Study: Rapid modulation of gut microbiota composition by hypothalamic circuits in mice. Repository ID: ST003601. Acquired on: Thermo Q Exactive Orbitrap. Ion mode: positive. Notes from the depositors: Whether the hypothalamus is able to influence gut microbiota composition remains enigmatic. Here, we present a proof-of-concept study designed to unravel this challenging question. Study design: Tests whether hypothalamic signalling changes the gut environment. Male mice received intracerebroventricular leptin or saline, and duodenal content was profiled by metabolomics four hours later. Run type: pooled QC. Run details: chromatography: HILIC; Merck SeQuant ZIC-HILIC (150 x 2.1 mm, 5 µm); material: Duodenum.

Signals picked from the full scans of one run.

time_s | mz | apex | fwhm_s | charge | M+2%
187 | 137.0457 | 6.5e5 | 16 | - | -
187 | 134.0954 | 6.4e5 | 10 | - | -
187 | 67.0417 | 3.7e5 | 32 | - | -
187 | 520.2754 | 1.0e5 | 13 | - | -
187 | 616.3296 | 9.7e4 | 16 | - | -
187 | 123.0996 | 4.7e4 | 32 | - | -
190 | 514.2829 | 1.5e6 | 19 | 1 | -
190 | 76.0736 | 1.2e6 | 10 | - | -
190 | 496.2718 | 1.1e6 | 26 | 1 | -
190 | 83.0629 | 9.5e5 | 13 | - | -
190 | 290.2841 | 9.1e5 | 10 | - | -
190 | 84.0573 | 8.1e5 | 10 | 1 | -
190 | 83.0638 | 3.1e5 | 13 | - | -
190 | 81.0473 | 1.6e5 | 23 | - | -
190 | 308.2211 | 1.1e5 | 13 | - | -
190 | 208.1542 | 9.7e4 | 45 | - | -
190 | 318.1655 | 9.6e4 | 10 | - | -
190 | 106.0523 | 9.1e4 | 23 | - | -
190 | 537.2992 | 8.6e4 | 16 | - | -
190 | 114.1268 | 7.8e4 | 13 | - | -
190 | 143.0814 | 5.4e4 | 32 | - | -
193 | 375.1867 | 6.9e5 | 13 | - | -
193 | 496.3083 | 4.8e5 | 16 | 1 | -
193 | 371.2281 | 3.5e5 | 23 | - | -
193 | 303.1698 | 2.6e5 | 13 | - | -
193 | 416.2273 | 1.6e5 | 29 | - | -
193 | 288.1548 | 1.4e5 | 16 | - | -
193 | 157.0969 | 9.9e4 | 35 | - | -
193 | 212.1391 | 5.2e4 | 29 | - | -
197 | 304.1498 | 2.5e5 | 19 | - | -
200 | 103.0694 | 1.0e6 | 13 | - | -
200 | 560.3362 | 3.4e5 | 13 | 1 | -
200 | 529.2941 | 3.0e5 | 16 | 1 | -
200 | 103.0632 | 3.0e5 | 13 | - | -
200 | 92.0023 | 2.3e5 | 23 | - | -
200 | 256.1691 | 1.2e5 | 10 | - | -
200 | 240.0686 | 1.2e5 | 16 | - | -
200 | 152.0706 | 1.2e5 | 13 | - | -
200 | 527.3686 | 9.5e4 | 16 | - | -
200 | 463.2209 | 5.6e4 | 13 | - | -
200 | 242.1384 | 5.3e4 | 13 | - | -
203 | 515.3147 | 1.1e6 | 16 | 1 | -
203 | 85.0760 | 5.0e5 | 36 | - | -
203 | 113.0708 | 2.4e5 | 19 | - | -
203 | 480.2772 | 1.6e5 | 16 | 1 | -
203 | 129.0657 | 8.2e4 | 29 | - | -
203 | 81.0415 | 7.3e4 | 16 | - | -
203 | 72.0808 | 7.0e4 | 131 | - | -
203 | 462.2664 | 6.6e4 | 13 | - | -
203 | 102.0693 | 6.5e4 | 16 | - | -
203 | 68.0496 | 5.0e4 | 62 | - | -
203 | 198.1236 | 3.7e4 | 23 | - | -
206 | 170.1174 | 1.3e6 | 20 | 1 | -
206 | 320.1270 | 6.6e5 | 13 | - | -
206 | 224.0834 | 4.9e5 | 10 | - | -
206 | 714.5061 | 1.6e5 | 33 | 1 | -
206 | 742.5373 | 1.3e5 | 39 | 1 | 22
206 | 442.3672 | 9.8e4 | 19 | - | -
206 | 401.2026 | 9.3e4 | 16 | - | -
206 | 147.0763 | 7.7e4 | 20 | - | -
206 | 162.0218 | 3.8e4 | 13 | - | -
210 | 114.0661 | 1.3e6 | 26 | - | -
210 | 146.9802 | 1.1e6 | 29 | - | -
210 | 240.0356 | 9.6e5 | 16 | 1 | 9
210 | 190.0708 | 7.1e5 | 13 | - | -
210 | 486.2330 | 5.8e5 | 13 | 1 | -
210 | 151.0613 | 5.8e5 | 13 | - | -
210 | 283.1033 | 5.2e5 | 13 | - | -
210 | 370.3675 | 5.1e5 | 10 | 1 | -
210 | 357.2127 | 3.3e5 | 16 | - | -
210 | 130.0498 | 2.8e5 | 16 | - | -
210 | 168.0654 | 2.4e5 | 39 | - | -
210 | 176.0375 | 2.0e5 | 16 | - | -
210 | 397.2438 | 1.5e5 | 16 | - | -
210 | 698.3534 | 1.5e5 | 29 | 1 | -
210 | 364.1860 | 1.4e5 | 13 | - | -
210 | 134.0269 | 1.3e5 | 13 | - | -
210 | 256.2994 | 1.1e5 | 13 | - | -
210 | 227.1023 | 1.0e5 | 36 | - | -
210 | 387.1689 | 8.2e4 | 13 | - | -
210 | 431.2492 | 7.1e4 | 13 | - | -
210 | 150.0549 | 5.8e4 | 49 | - | -
210 | 403.2180 | 4.8e4 | 16 | - | -
210 | 247.1285 | 4.7e4 | 23 | - | -
210 | 357.1756 | 4.3e4 | 20 | - | -
210 | 738.5054 | 4.1e4 | 23 | - | -
210 | 766.5359 | 3.7e4 | 36 | - | -
213 | 366.3361 | 1.5e6 | 13 | 1 | -
213 | 368.3518 | 1.1e6 | 16 | 1 | -
213 | 272.1236 | 3.4e5 | 16 | - | -
213 | 320.2942 | 2.8e5 | 16 | - | -
213 | 104.0528 | 2.6e5 | 20 | - | -
213 | 148.0603 | 2.0e5 | 13 | - | -
213 | 126.0661 | 1.7e5 | 16 | - | -
213 | 240.1591 | 1.7e5 | 13 | - | -
213 | 364.3204 | 1.3e5 | 20 | - | -
213 | 395.1668 | 1.1e5 | 13 | - | -
213 | 302.1706 | 9.6e4 | 26 | - | -
213 | 716.5210 | 8.8e4 | 33 | - | -
213 | 207.1854 | 8.0e4 | 16 | - | -
